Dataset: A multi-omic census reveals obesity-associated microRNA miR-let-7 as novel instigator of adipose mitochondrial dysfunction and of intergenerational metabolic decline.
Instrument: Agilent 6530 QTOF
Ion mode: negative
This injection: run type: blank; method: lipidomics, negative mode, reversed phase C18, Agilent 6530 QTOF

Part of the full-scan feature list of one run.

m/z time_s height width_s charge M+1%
240.101 555 1.1e3 5 - -
179.059 555 1.7e3 24 - -
684.980 555 1.3e3 18 - -
158.939 555 1.2e3 6 - -
489.282 555 1.1e3 3 - -
441.253 555 9.7e2 12 - -
241.217 555 9.3e2 9 - -
836.697 556 1.8e3 9 - -
202.032 556 1.5e3 16 - -
720.685 556 1.2e3 6 1 52
783.027 556 1.2e3 5 - -
520.908 556 1.1e3 5 - -
866.702 556 9.1e2 3 - -
783.725 556 1.5e3 9 - -
282.251 556 1.4e3 4 - -
238.999 556 1.4e3 24 - -
965.997 556 1.2e3 114 - -
202.987 556 1.1e3 30 - -
758.675 556 1.1e3 10 - -
297.243 556 1.0e3 11 - -
778.989 556 9.5e2 28 - -
732.984 556 9.2e2 5 - -
529.015 557 9.5e2 7 - -
157.085 557 1.0e3 9 - -
180.973 557 9.9e2 18 - -
364.976 558 1.3e3 26 - -
396.986 558 1.1e3 51 - -
480.979 558 9.5e2 19 - -
203.025 559 1.6e3 6 - -
826.996 559 1.1e3 7 - -
382.133 559 1.0e3 18 - -
403.123 559 1.0e3 10 - -
808.737 559 1.3e3 10 - -
520.965 559 1.3e3 26 - -
489.283 559 1.1e3 5 - -
487.304 559 1.0e3 19 - -
195.086 560 1.3e3 7 - -
284.267 560 1.1e3 42 - -
383.176 560 1.1e3 8 - -
523.003 560 1.7e3 90 - -
389.024 560 1.2e3 10 - -
411.020 560 1.1e3 7 - -
139.010 560 9.8e2 11 - -
308.002 560 9.2e2 3 - -
174.002 561 1.7e3 31 - -
483.140 561 1.1e3 21 - -
284.989 561 1.7e3 13 - -
142.118 561 1.0e3 5 - -
744.998 562 1.1e3 23 - -
383.012 562 1.0e3 17 - -
138.024 562 9.8e2 3 - -
160.063 562 9.8e2 7 - -
581.023 563 1.2e3 6 - -
255.011 563 1.1e3 11 - -
806.995 563 1.2e3 42 - -
430.157 563 1.1e3 51 - -
768.999 563 9.4e2 13 - -
465.009 563 9.2e2 8 - -
307.027 564 1.3e3 2 - -
826.996 564 1.2e3 8 - -
182.989 564 1.1e3 16 - -
156.028 564 9.7e2 18 - -
396.981 564 9.6e2 7 - -
155.028 564 1.5e3 3 - -
390.004 564 1.2e3 52 - -
401.137 564 1.2e3 33 - -
129.976 564 9.2e2 22 - -
301.007 565 1.6e3 33 - -
203.029 565 1.3e3 4 - -
499.034 565 1.2e3 2 - -
958.976 565 9.8e2 6 - -
226.979 565 1.2e3 7 - -
378.099 565 1.1e3 6 - -
422.997 565 1.1e3 68 - -
528.980 565 1.0e3 4 - -
663.021 565 9.4e2 7 - -
553.030 565 9.1e2 3 - -
134.047 566 1.2e3 25 - -
772.993 566 1.2e3 13 - -
297.241 566 1.1e3 4 - -
397.225 566 1.1e3 31 - -
240.980 566 1.5e3 34 - -
138.020 566 1.1e3 6 - -
146.973 566 1.1e3 10 - -
908.994 566 9.2e2 17 - -
202.034 567 1.4e3 14 - -
421.157 567 1.4e3 23 - -
269.245 567 1.3e3 18 - -
417.038 567 1.4e3 7 - -
593.017 567 1.1e3 10 - -
307.024 567 1.1e3 3 - -
745.000 567 1.0e3 5 - -
195.085 568 1.4e3 5 - -
158.938 568 1.1e3 8 - -
732.992 568 9.4e2 11 - -
363.248 568 1.0e3 21 - -
159.109 569 1.2e3 8 - -
181.070 569 1.1e3 8 - -
465.019 569 1.0e3 7 - -
880.728 569 9.9e2 5 - -
128.035 569 9.5e2 5 - -
553.024 569 9.1e2 2 - -
456.020 569 1.3e3 6 - -
198.976 569 1.2e3 12 - -
375.178 569 1.2e3 25 - -
766.981 569 1.0e3 82 - -
255.011 569 1.0e3 3 - -
171.135 569 9.2e2 8 - -
138.022 570 1.4e3 10 - -
387.186 570 1.4e3 4 - -
464.134 570 1.0e3 22 - -
489.284 570 1.2e3 27 - -
226.982 570 1.2e3 6 - -
212.099 570 9.7e2 5 - -
240.983 571 1.3e3 4 - -
274.965 571 1.2e3 16 - -
529.020 571 9.7e2 8 - -
347.150 571 9.5e2 3 - -
455.106 571 1.2e3 6 - -
560.993 571 1.2e3 38 - -
277.186 572 1.4e3 11 - -
383.177 572 1.2e3 8 - -
282.974 572 1.2e3 4 - -
757.020 572 1.1e3 28 - -
736.713 572 1.1e3 8 1 61
161.044 572 9.3e2 13 - -
611.311 572 1.6e3 103 - -
367.000 572 1.5e3 22 - -
958.976 572 1.1e3 5 - -
469.208 572 9.3e2 3 - -
656.887 572 9.2e2 16 - -
465.013 573 1.3e3 5 - -
792.861 573 1.2e3 17 - -
285.003 573 1.1e3 10 - -
752.712 573 1.1e3 13 1 65
146.971 573 1.4e3 23 - -
364.976 573 1.3e3 10 - -
850.709 573 9.9e2 7 1 79
796.737 574 1.5e3 9 - -
684.979 574 1.3e3 27 - -
383.171 574 1.0e3 16 - -
219.006 574 1.6e3 25 - -
319.230 574 1.0e3 7 - -
301.008 575 1.4e3 12 - -
239.000 575 1.4e3 12 - -
483.139 575 9.2e2 15 - -
757.015 575 9.0e2 5 - -
151.001 575 1.8e3 7 - -
157.121 575 1.3e3 3 - -
297.245 575 9.9e2 33 - -
396.988 575 9.7e2 9 - -
478.990 576 1.4e3 34 - -
311.169 576 1.2e3 32 - -
226.984 576 1.0e3 3 - -
471.028 576 9.4e2 7 - -
219.005 577 1.5e3 6 - -
690.996 577 1.5e3 75 - -
581.019 577 9.4e2 3 - -
227.201 577 1.5e3 22 - -
769.005 577 1.2e3 5 - -
139.008 577 9.9e2 5 - -
523.001 578 1.7e3 6 - -
382.134 578 9.3e2 20 - -
423.134 578 1.4e3 7 - -
520.909 578 1.1e3 9 - -
340.126 579 1.5e3 143 - -
348.967 579 9.6e2 7 - -
295.227 579 9.2e2 4 - -
594.978 579 9.1e2 16 - -
744.996 579 1.2e3 9 - -
202.987 579 1.0e3 18 - -
307.027 580 1.6e3 19 - -
255.012 580 1.2e3 20 - -
160.060 580 1.2e3 42 - -
219.007 580 1.4e3 7 - -
593.019 581 1.2e3 15 - -
465.010 581 1.1e3 3 - -
422.994 581 1.1e3 14 - -
308.000 581 1.1e3 7 - -
319.231 581 1.0e3 17 - -
717.014 581 1.0e3 8 - -
192.959 581 9.5e2 6 - -
378.099 581 1.0e3 15 - -
181.071 582 1.1e3 12 - -
455.100 582 9.9e2 3 - -
523.006 582 1.7e3 7 - -
403.121 582 1.2e3 18 - -
274.967 582 1.1e3 5 - -
353.205 583 1.5e3 55 - -
520.962 583 1.4e3 5 - -
383.175 583 1.3e3 7 - -
311.170 583 1.2e3 11 - -
138.022 583 1.2e3 4 - -
158.939 583 1.1e3 5 - -
493.022 583 1.1e3 32 - -
529.014 583 1.1e3 3 - -
284.268 583 1.0e3 23 - -
169.019 583 1.0e3 7 - -
157.084 583 9.6e2 8 - -
687.004 583 1.2e3 31 - -
